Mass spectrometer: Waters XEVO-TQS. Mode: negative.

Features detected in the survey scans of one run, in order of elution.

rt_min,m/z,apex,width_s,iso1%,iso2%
3.16,171.060,3.1e6,53,-,-
3.16,171.124,2.9e6,47,-,-
3.16,170.291,2.8e6,29,-,-
3.16,171.892,2.7e6,16,-,-
3.16,282.582,2.1e6,21,-,-
3.16,202.750,1.9e6,26,-,-
3.16,201.662,1.7e6,21,-,-
3.16,171.828,1.4e6,26,-,-
3.16,399.155,1.4e6,26,-,-
3.21,170.804,5.1e6,45,-,-
3.21,200.637,4.1e6,53,-,-
3.21,170.548,3.8e6,40,-,-
3.21,170.484,3.6e6,47,-,-
3.21,169.075,2.5e6,47,-,-
3.21,151.405,2.4e6,34,-,-
3.21,174.453,1.7e6,21,-,-
3.21,498.695,1.5e6,18,-,-
3.21,217.859,1.5e6,18,-,-
3.21,175.157,1.3e6,26,-,-
3.21,399.091,1.2e6,18,-,-
3.21,477.635,1.0e6,18,-,-
3.25,61.707,7.4e6,40,-,-
3.25,61.771,7.0e6,34,-,-
3.25,170.612,4.1e6,45,-,-
3.25,146.795,4.1e6,26,-,-
3.25,146.731,3.7e6,32,-,-
3.25,146.667,3.2e6,21,-,-
3.25,168.627,3.1e6,45,-,-
3.25,89.238,2.4e6,11,-,-
3.25,171.188,2.3e6,47,-,-
3.25,171.700,1.9e6,29,-,-
3.25,171.508,1.7e6,21,-,-
3.25,174.389,1.6e6,24,-,-
3.25,232.967,1.5e6,16,-,-
3.25,217.795,1.4e6,21,-,-
3.25,298.906,1.2e6,21,-,-
3.29,217.283,8.6e6,42,-,-
3.29,150.637,4.0e6,50,-,-
3.29,200.573,3.6e6,42,-,-
3.29,89.174,2.1e6,16,-,-
